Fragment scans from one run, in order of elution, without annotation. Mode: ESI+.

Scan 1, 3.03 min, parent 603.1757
strong (>30%): 415.1619 227.0581
medium (5-30%): 181.0466 245.0686 416.1627 600.3062 337.1041 401.1613 265.1049 246.0741 601.3083 343.0965 601.1976 512.5122 233.0677 561.1535 105.0655 167.0686 139.1160 510.1564 128.0585 209.0459 227.1206 367.1154 266.1178 306.1355 314.1511 366.1389 403.1537 460.0349 145.0593 243.1512 264.0708 269.1230 325.1255 340.1086

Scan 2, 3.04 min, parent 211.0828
strong (>30%): 149.0590 105.0321 167.0676 133.0979 125.0926 137.0988 135.0772 97.1028 209.0766 152.1103
medium (5-30%): 151.1107 195.1020 147.1187 191.1357 101.0433 147.0440 99.0013 120.0240 148.0510 160.0891 183.0986 209.1136 139.9826 153.0837 176.0415 123.0662 149.1295 194.0787 131.0501 160.9884 163.1016 187.0230 91.0549 107.0835 121.0629 135.1154

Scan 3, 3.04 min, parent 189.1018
strong (>30%): 125.0942 171.0989
medium (5-30%): 107.0842 97.0992 126.0979 135.0784 153.0878 143.1063 172.1015 144.1091
weak (<5%): 98.1035 133.0976 124.8481 118.0695 92.0593 170.8000 93.0693 128.0585 109.0978 93.0559 121.0499 137.0531 117.0714 171.1640 108.0867 111.0774 115.0516 160.1167 187.0937 173.1317 101.0952

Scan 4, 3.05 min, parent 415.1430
strong (>30%): 245.0672 227.0567 263.0744 209.0475 189.0434 229.0724 171.0285 93.0674 123.0442
medium (5-30%): 236.0914 101.0593 147.0030 357.0712 276.1151 161.0262 220.0957 224.1164 323.1620 172.1330 181.0517 185.1126 187.1100 259.0627 275.0556 334.0930 337.1270 211.0866 215.0557 217.0564 270.1449 347.1552 358.2519 371.1299 105.0696 213.1040 215.1246

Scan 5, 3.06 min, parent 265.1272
strong (>30%): 209.1169 205.0846 173.0572 115.0524 190.0617 249.1488 111.0774 231.1346
medium (5-30%): 151.1099 245.0685 174.0626 175.0366 217.0842 250.1444 128.0589 161.0565 219.1102 247.0987 207.1348 109.0666 249.1129 179.1095 185.0489 168.1137 225.0639 263.1521 235.0997 200.1496 263.1198 106.0440 130.0824 145.0614 147.0434 165.0882 170.1926 173.0106

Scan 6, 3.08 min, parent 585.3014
strong (>30%): 147.0449 191.0696 235.0980 145.0653 189.0937
medium (5-30%): 121.0308 103.0175 148.0493 101.0053 233.1238 279.1198 337.1072 323.1477 179.0642 181.0571 302.1875 99.0250 170.0707 219.0234 366.2093 545.5177 560.0144 192.0761 267.1291 396.0673 123.0795 163.0737 193.0658 299.1641 338.0927 555.0357 558.2139 583.1425 155.0802 163.0483 201.0056

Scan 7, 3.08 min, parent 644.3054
strong (>30%): 625.3192 253.0845 641.3853 365.1281 307.1486 181.0492 303.1131 269.1851 305.1394 484.9644 203.1422 265.1036 370.2227 402.0827 407.2597 507.3000 576.9655 309.1427 349.0879 387.0661 193.0386 238.0567 303.0553 105.0686 182.0965 343.0998 439.2188 594.6589 614.3825 626.3208 119.8998 149.0569 333.1720 361.1267 370.1501 489.2955

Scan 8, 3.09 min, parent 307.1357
strong (>30%): 305.1322 247.0848 264.0753 140.0485 155.1000 289.1443 99.0468 105.0341 164.9987 201.9933 205.0765 219.0910 221.0908 107.0845 141.0880 193.0849 201.1086 266.0724 142.9907 225.1146 249.1154 273.0643 291.1523 115.0474 163.0838 203.1082 292.1527 131.0660 196.1365 201.0478 265.0972 149.0979 183.0959 199.0541 263.1230 287.1753

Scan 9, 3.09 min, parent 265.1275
strong (>30%): 209.1146 249.1447 263.1183 231.1314
medium (5-30%): 173.0575 205.0826 207.1352 167.1023 165.0516 249.1071 217.0511 185.0450 205.0565 185.1131 179.1075 190.0668 164.1239 185.0839 163.1059 235.1117 247.0855 191.0438 224.0984 111.0836 135.0425 152.1160 207.1028 109.0966 144.9850 173.1108 117.0670 121.1034 141.0738 219.0909 127.0503 206.0570

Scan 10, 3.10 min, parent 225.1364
strong (>30%): 207.1362 208.1408 189.1220
medium (5-30%): 149.0923 137.0947 173.1281 167.1037 223.1300 148.1151 165.1198 223.0847 127.0701 124.9725 91.0567 111.0768 186.9539 213.9916 111.0459 149.0599 160.9681 190.1288 201.0562 112.0791 208.2202 99.0409 105.0675 109.0995 122.1042 198.0511 147.0776 159.0618 165.0878 179.1599 191.1427 205.0650 125.0592

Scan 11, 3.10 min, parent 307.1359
strong (>30%): 201.1095 305.2051 283.0828 215.1536 193.1269 208.0796 242.1106 122.0625 179.1014 251.1681 289.1427 105.0655 165.1238 203.9505 206.0598 207.1028 219.0144 110.0697 117.0692 139.0690 187.1072 191.1345 213.1055 273.1825 99.0764 217.0796 219.0586 255.1730 305.1355 247.0846

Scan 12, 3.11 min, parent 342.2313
strong (>30%): 163.0733
medium (5-30%): 105.0315 325.2180 133.0863 131.1054 175.1298 283.1747 326.2229 181.0458 164.0735 177.1095 106.0351
weak (<5%): 281.1915 340.2122 221.1396 319.0980 301.0950 325.0861 299.0522 103.0537 135.1107 296.1490 132.1097 222.0674 249.1808 235.0660 105.9887 320.0956 181.0784 224.1432 257.0789 135.0356 146.9957 167.1046 195.0437 205.1590

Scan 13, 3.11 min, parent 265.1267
strong (>30%): 263.1238 209.1110 249.1425 229.1419 230.1494 111.0836 254.1166 155.1074 189.1579 244.0169 184.0441 263.1568
medium (5-30%): 114.9983 139.0831 211.0568 239.0977 105.0696 192.0372 220.0573 253.0401 174.0581 144.9946 158.0079 223.0699 189.1224 219.1087 109.1009

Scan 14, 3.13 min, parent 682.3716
strong (>30%): 629.3536 365.1340 630.3605 147.0456 337.1022
medium (5-30%): 103.0190 279.1230 235.0973 366.1364 191.0708 145.0663 148.0450 367.1745 338.1059 587.3088 323.1490 161.1146 631.3539 236.0989 632.3586 367.1407 367.2125 101.0380 99.0241 543.3005 189.0942 101.0028 411.2063 588.3061 585.3309
weak (<5%): 324.1447 411.4433 647.3724 665.7996 368.1805 107.0442

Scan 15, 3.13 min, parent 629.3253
strong (>30%): 147.0455 191.0708 235.0971
medium (5-30%): 103.0180 279.1239 323.1487 148.0448 145.0671 365.1336 366.1356 181.0455 236.1058 189.0915 237.0930 321.1621 192.0726 506.1724 469.7574 105.9949 424.0686 510.1657 246.1335 251.0896 101.0394 161.1186 329.0561 271.0837 587.2911 258.0779 337.0959 351.9840 122.0363 139.1113 147.0850 172.0418 332.1155

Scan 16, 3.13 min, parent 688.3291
strong (>30%): 669.3450 181.0474
medium (5-30%): 631.3601 671.3445 537.2139 672.3463 121.0171 331.1317 670.3407 686.1812 131.0479 377.1446 519.1729 530.1661 367.1194 479.0851 148.0559 185.1192 301.1793 459.1443 684.4138 151.0611 172.0470 451.2673 686.2715 108.0496 142.0366 191.0715 293.1221 297.0771 303.0869 333.1490 391.1567 103.0235 197.0369 297.1525

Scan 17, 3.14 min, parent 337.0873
strong (>30%): 335.1822 283.1558 213.1028
medium (5-30%): 192.0621 290.1005 132.1015 250.1202 215.0722 281.2062 277.1767 146.0308 272.1650 295.9952 113.0558 156.0573 227.1273 258.0587 271.1099 149.0567 157.0100 163.0763 182.0725 207.1030 221.0170 243.0274 261.1114 265.1038 303.1942 279.0599 301.1533 331.1706 133.0826 145.0628 225.0620

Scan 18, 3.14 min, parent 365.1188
strong (>30%): 248.1352 167.0702
medium (5-30%): 249.1374 243.0987 175.1327 99.0409 247.0827 349.1920 200.0878 136.0866 181.0351 253.0624 164.0578 209.1222 267.1276 270.0732 299.2021 108.0186 138.9848 225.0879 289.1328 170.9925 244.1071 290.1987 291.1919 301.1758 325.1703 358.1354 363.1304 145.0259 217.0829 263.1780 267.1601 268.1000 329.1656 363.1788

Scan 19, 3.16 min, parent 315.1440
strong (>30%): 107.0474 133.0629 149.0573
medium (5-30%): 105.0321 105.0684 134.0671
weak (<5%): 108.0510 191.1054 115.0520 313.1638 103.0506 121.0622 279.1340 178.0911 135.0709 177.0920 298.1506 230.0726 116.0604 151.0430 258.0778 280.2202 198.0848 265.1070 288.1161 131.0479 139.0738

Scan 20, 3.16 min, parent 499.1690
strong (>30%): 337.1036 181.0482 496.6840
medium (5-30%): 133.0585 299.1504 338.1027 247.0724 496.1829 155.0753 415.6683 497.2662 111.0083 437.1631 204.1040 303.0677 229.0528 107.0477 151.0366 211.0876 226.0015 496.2533 123.0773 185.0814 265.0843 139.0387 187.0693 193.0884 211.0673 233.0647 283.1432 316.1666 328.1815 386.1319 472.0957 145.1001 209.0819

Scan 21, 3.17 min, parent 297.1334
strong (>30%): 133.0637 177.0882 107.0479
medium (5-30%): 105.0687 282.1831 199.1419 257.2411 295.1795 134.0665 147.0799 279.1545 263.1602 280.1445 181.0491 135.0789 281.1328 108.0482 157.0971 258.2503 191.1080 245.1581 221.0672 278.1008 109.0604 127.0740 196.0975 229.0153 278.1837 165.0677 251.1588 295.1454 149.0591 233.1133 99.0418 141.0880 167.1047

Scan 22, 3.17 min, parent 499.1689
strong (>30%): 337.1012
medium (5-30%): 497.1747 335.1441 338.1095 497.2733 382.1145 181.0531 190.0594 193.0801 206.0742 217.1531 403.1377 153.0960 161.1095 177.0850 214.0354 321.1245 354.1918 362.1194 496.6852 229.0845 251.0801 313.0985 328.1130 403.8445 431.2264 457.2589 151.0381 160.1042 325.1953 461.1533 471.0422 473.3319 140.0462 169.0533 172.0861

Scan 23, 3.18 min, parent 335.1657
strong (>30%): 149.0576 150.0614 106.0338 101.9487 285.1775 285.0399 301.1412 121.0652 157.0448 175.1090 285.1104 311.0439 333.1997 185.1084 257.0695 299.1676 162.9290 245.0336 250.1547 333.1380
medium (5-30%): 128.0585 145.0809 273.1465 277.1435 289.1767 301.1792 315.1493 333.1668 105.0294 253.0122

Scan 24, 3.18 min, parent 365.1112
strong (>30%): 137.0579 313.1078 163.0738 162.0674 263.0747 363.1777 133.0606
medium (5-30%): 262.1178 329.0573 181.0785 243.0979 276.1713 216.0383 105.0676 142.0698 238.1518 292.2003 345.1911 195.0993 276.0325 139.0410 199.0233 202.0810 309.1917 357.1840 164.0767 184.0172 231.1322 293.1663 336.1786 128.9623 149.0518 197.1346 330.1871 349.2105 219.0802

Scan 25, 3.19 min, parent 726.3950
strong (>30%): 673.3791 147.0452 674.3828 191.0705 103.0202
medium (5-30%): 279.1222 235.0972 365.1290 675.3771 137.0561 337.1056 631.3312 148.0486 367.1783 323.1503 149.0409 381.1784 163.0750 298.1471 328.1647 115.0751 295.1338 351.1750 327.1592 345.1662 548.3326 353.2234 411.2030 189.0920 277.1414 455.2296 660.0151 446.2552 533.6967 418.1079 97.0212

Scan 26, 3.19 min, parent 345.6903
strong (>30%): 163.0738 137.0576 327.1551 295.1304
medium (5-30%): 105.0320 164.0753 133.0813 199.1210 127.0758 328.1653 103.0207 138.0600 311.1854 185.1135 249.1387 238.1189 171.0808 133.0644 293.1705 205.1078 147.0448 106.0384 105.0666 177.1077 145.0668 191.0710 181.0511 329.1638 282.1638 131.0458 124.0829 190.0916 279.1248 303.1837 271.1425 146.1389

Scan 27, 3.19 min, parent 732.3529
strong (>30%): 714.3779 675.3740 459.1484 713.3713 353.2196 715.3800 297.0290 728.4225 140.9865 405.2321 429.1522 676.3970 292.0950 149.0979 317.1749 373.1743 505.1261 95.0864 345.1297 368.2095 387.0740 390.1388 561.3091 568.6576 279.0200 309.1707 369.0990 375.0085 450.9758 525.3110 562.5109 601.7147 161.1145 173.2251 213.0447 263.0038

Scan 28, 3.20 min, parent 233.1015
strong (>30%): 215.0226 168.0776 157.0869 137.0554 147.9857 196.0752 217.0828 172.0182 156.1094 214.0761 220.0603 230.1449 178.0945 195.0715 197.0062 197.1122

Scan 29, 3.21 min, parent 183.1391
strong (>30%): 156.1358 181.0470
medium (5-30%): 157.1391 97.9654 153.0513 95.0844 164.1341 165.0983 111.0795 138.0273 145.0952
weak (<5%): 131.9758 170.0534 95.0166 105.0798 123.0442 139.0237 100.9326 139.0737 111.0397 121.0367 123.0089 151.0781 158.0605 145.0761 154.0597 161.0565 172.0756 109.0583 161.9787 176.0916 125.0559 145.0127

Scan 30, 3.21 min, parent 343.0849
strong (>30%): 163.0730 181.0471 105.0323
medium (5-30%): 283.0277 265.0151 325.0870 149.0588 164.0773 106.0349 267.0112 155.0661 199.0600 122.0350 182.0509 137.0571 150.9849 309.1952 285.1808 97.0241 284.0281 234.9777 241.1279 294.9117 155.1111 173.1099 232.9888 239.0946 167.1021 209.1192 220.0485 324.2279 109.0281 111.1151 176.9977 229.1446 230.0662

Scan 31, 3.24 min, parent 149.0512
strong (>30%): 105.0325
medium (5-30%): 106.0348
weak (<5%): 100.9174 109.0989 115.0260 137.0507 103.9821 106.9529 132.0009

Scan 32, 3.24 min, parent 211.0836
strong (>30%): 149.0580 105.0322
medium (5-30%): 150.0603
weak (<5%): 106.0352

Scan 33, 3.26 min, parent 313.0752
strong (>30%): 149.0577 105.0320
medium (5-30%): 311.1839 150.0610 177.0857 279.1925 151.0388 297.2046 171.0989 295.0807 209.1127 211.0672 117.0584 133.0958 196.0751 189.1251 145.0928 275.1987 207.1400 228.1014 237.0913 253.0685 277.2115 97.0623 127.0324 231.1351 246.0522 279.1273 191.1098 271.2668 283.0226 296.1318
weak (<5%): 109.0645 132.0899 147.0800 156.1068

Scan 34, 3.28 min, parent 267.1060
strong (>30%): 245.0463 265.1375 177.0902 231.1427 227.0355 247.0767 109.0645 249.1117 109.0991 249.1933 205.0904 193.0910 225.0191 167.0686 240.1409 251.1618 151.0658 171.1171 191.0972 193.0551 207.1086 209.1191 229.0716 263.0552 265.0679
medium (5-30%): 112.0454 159.0041 198.0959 238.1824 131.0455 158.9690 182.0965 195.1072 197.0256 211.0632 238.1271

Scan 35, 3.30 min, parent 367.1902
strong (>30%): 365.1330
medium (5-30%): 251.1239 365.1920 309.1667 265.1326 195.0972
weak (<5%): 310.1661 167.0672 243.0945 239.1591 273.1168 191.0686 293.1378 209.0645 265.0679 219.0756 108.9981 213.0301 339.1742 188.0984 215.0901 283.1196 284.1107 347.1366 153.0689 211.0595 220.0985 267.0753 270.0206 290.1612 352.1867 203.0939 223.0996 261.1433 262.0951 270.0893

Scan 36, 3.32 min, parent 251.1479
strong (>30%): 249.1479 95.0844 129.0932 233.1483 121.0651 149.0566 137.0903 186.0888 242.0951 99.0289 137.0565 216.0645 141.0879 160.0437 179.0881 229.0773 111.0773 211.0673 234.1463

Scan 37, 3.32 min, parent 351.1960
strong (>30%): 349.1940 293.1309 349.1580 333.1989 153.0221 348.1894 282.0935 261.1208 295.0414 149.0444 245.1549 177.0889 255.1381 262.1209 291.1195 315.1879 185.1137 298.1675 340.1488
medium (5-30%): 123.0772 149.0954 223.0996 291.1544 307.9936 139.0081 152.8402 160.9883 202.0695 289.1799 327.0046 167.0692 334.2005

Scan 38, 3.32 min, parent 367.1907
strong (>30%): 365.1333
medium (5-30%): 251.1246 309.1698 293.1311 365.1936 265.1317 243.0977 292.1594
weak (<5%): 195.0969 234.1220 310.1712 225.0071 252.1233 184.1358 269.1165 109.0998 205.1277 261.0983 284.6907 207.0685 209.1536 223.1293 283.1296 350.1991 121.0629 185.1137 265.0388 349.1928 187.9948 229.0723 261.0501 270.1448 284.0973 318.1244 333.2031 122.0801

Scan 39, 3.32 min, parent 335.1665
strong (>30%): 149.0551 333.1687 150.0610 221.0756 244.0883 221.1454 167.0686 187.1099 161.0968 205.1561 110.0300 126.0952 161.1321 196.1392 205.0309 261.1061 105.0676 145.0138 155.1024 174.0161 195.0909 256.1139 299.1825 251.1177 333.1314 169.1256 179.1040 224.0806 282.1236 331.1051
medium (5-30%): 283.1779

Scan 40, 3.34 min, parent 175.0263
strong (>30%): 122.0070
medium (5-30%): 110.1009 88.0192 109.0994 123.0420 124.0048 105.0317 158.0029 134.0669 140.0578 117.9377 132.0008 155.0554 137.9599 150.0169 156.0497 173.1334
weak (<5%): 141.0938 156.1057 172.0364 95.0844 116.1074 121.0651 145.0281 152.9951 163.0330 113.9411 115.0004 123.0079 127.1085 133.0041 135.0771 138.9752 127.0570 155.1422 157.0879

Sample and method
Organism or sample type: Homo sapiens
Acquired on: maXis
Study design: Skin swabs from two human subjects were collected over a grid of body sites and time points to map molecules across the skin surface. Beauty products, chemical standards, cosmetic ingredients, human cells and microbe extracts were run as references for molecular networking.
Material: skin swab
Project: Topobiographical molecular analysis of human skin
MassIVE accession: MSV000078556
